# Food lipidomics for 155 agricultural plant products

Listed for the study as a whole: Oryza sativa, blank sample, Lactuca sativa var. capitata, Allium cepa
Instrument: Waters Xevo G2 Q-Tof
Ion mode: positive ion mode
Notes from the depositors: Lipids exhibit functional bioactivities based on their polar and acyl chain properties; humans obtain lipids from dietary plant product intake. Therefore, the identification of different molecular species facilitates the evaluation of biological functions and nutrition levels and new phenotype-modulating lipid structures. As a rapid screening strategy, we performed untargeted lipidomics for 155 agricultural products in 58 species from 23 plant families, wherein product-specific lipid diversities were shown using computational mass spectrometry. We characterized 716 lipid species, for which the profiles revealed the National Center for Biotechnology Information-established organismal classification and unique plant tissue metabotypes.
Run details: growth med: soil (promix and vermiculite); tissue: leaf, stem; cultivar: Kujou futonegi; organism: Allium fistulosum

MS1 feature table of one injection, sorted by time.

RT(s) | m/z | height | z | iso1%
538 | 733.648 | 1.2e3 | - | -
538 | 993.854 | 7.0e2 | - | -
538 | 904.803 | 6.4e2 | - | -
538 | 781.511 | 4.8e2 | - | -
538 | 392.295 | 3.1e2 | - | -
538 | 698.594 | 2.9e2 | - | -
538 | 1367.233 | 1.1e3 | 1 | 98
538 | 695.630 | 7.2e2 | - | -
538 | 943.844 | 5.0e2 | - | -
538 | 804.739 | 4.9e2 | - | -
538 | 299.271 | 3.9e2 | - | -
538 | 716.540 | 3.8e2 | - | -
538 | 976.859 | 3.1e2 | - | -
538 | 710.469 | 3.0e2 | - | -
538 | 339.312 | 2.6e2 | - | -
539 | 881.618 | 8.1e2 | - | -
539 | 695.650 | 5.3e2 | - | -
539 | 782.557 | 5.3e2 | - | -
539 | 796.688 | 4.4e2 | - | -
539 | 882.604 | 3.2e2 | - | -
539 | 199.171 | 2.8e2 | - | -
540 | 562.530 | 8.7e2 | 1 | 39
540 | 982.867 | 5.1e2 | - | -
540 | 241.197 | 4.7e2 | - | -
540 | 547.526 | 4.5e2 | - | -
541 | 734.666 | 6.0e2 | - | -
541 | 285.257 | 4.9e2 | - | -
541 | 327.307 | 4.8e2 | - | -
541 | 297.258 | 4.3e2 | - | -
541 | 1033.816 | 4.0e2 | 1 | 68
541 | 1381.245 | 1.2e3 | - | -
541 | 879.600 | 1.0e3 | - | -
541 | 714.511 | 5.7e2 | - | -
541 | 719.660 | 4.3e2 | - | -
541 | 865.811 | 3.4e2 | - | -
542 | 188.959 | 8.7e2 | - | -
542 | 203.179 | 8.3e2 | - | -
542 | 688.493 | 6.0e2 | - | -
542 | 241.202 | 4.9e2 | - | -
542 | 796.527 | 4.6e2 | - | -
542 | 325.287 | 2.6e2 | - | -
543 | 940.829 | 1.3e3 | 1 | 76
543 | 170.127 | 8.4e2 | - | -
543 | 944.847 | 6.4e2 | - | -
543 | 188.953 | 5.6e2 | - | -
543 | 217.194 | 5.1e2 | - | -
543 | 748.676 | 5.0e2 | 1 | 52
543 | 1063.912 | 4.4e2 | - | -
543 | 797.520 | 4.0e2 | - | -
543 | 873.591 | 3.5e2 | - | -
543 | 149.135 | 3.0e2 | - | -
543 | 177.165 | 2.6e2 | - | -
543 | 721.745 | 7.9e2 | - | -
543 | 1032.850 | 3.5e2 | - | -
543 | 987.824 | 3.3e2 | - | -
544 | 890.819 | 1.3e3 | 1 | 49
544 | 1396.268 | 7.6e2 | - | -
544 | 171.147 | 4.9e2 | - | -
544 | 691.496 | 4.5e2 | - | -
544 | 748.693 | 4.5e2 | - | -
544 | 167.035 | 3.3e2 | - | -
545 | 933.785 | 1.3e3 | 1 | 49
545 | 170.131 | 7.8e2 | - | -
545 | 905.836 | 3.9e2 | - | -
545 | 734.683 | 2.8e2 | - | -
545 | 942.842 | 3.9e2 | - | -
545 | 118.087 | 2.6e2 | - | -
546 | 934.781 | 8.4e2 | - | -
546 | 758.568 | 4.4e2 | - | -
546 | 715.499 | 4.4e2 | - | -
546 | 167.030 | 3.6e2 | - | -
548 | 1356.365 | 1.1e3 | 1 | 43
548 | 1395.403 | 7.4e2 | 1 | 71
548 | 1392.417 | 7.1e2 | - | -
548 | 999.792 | 5.9e2 | - | -
548 | 782.566 | 3.6e2 | - | -
549 | 1391.391 | 7.6e2 | 1 | 106
549 | 1095.959 | 3.9e2 | - | -
549 | 1109.976 | 3.8e2 | - | -
550 | 1049.905 | 5.9e2 | - | -
550 | 1094.940 | 4.5e2 | - | -
550 | 1396.367 | 3.5e2 | - | -
550 | 1108.958 | 1.0e3 | - | -
550 | 537.440 | 4.9e2 | - | -
550 | 1357.378 | 4.0e2 | - | -
550 | 782.582 | 2.8e2 | - | -
550 | 169.134 | 2.7e2 | - | -
551 | 680.634 | 1.0e3 | - | -
551 | 383.367 | 9.6e2 | - | -
551 | 681.624 | 7.3e2 | - | -
551 | 1084.738 | 7.1e2 | - | -
551 | 1048.875 | 4.9e2 | - | -
551 | 984.825 | 4.8e2 | - | -
551 | 916.843 | 3.5e2 | - | -
551 | 1000.818 | 3.0e2 | - | -
552 | 967.842 | 1.1e3 | - | -
552 | 998.834 | 1.1e3 | - | -
552 | 852.806 | 7.5e2 | - | -
552 | 1023.898 | 4.3e2 | - | -
552 | 1008.865 | 3.9e2 | - | -
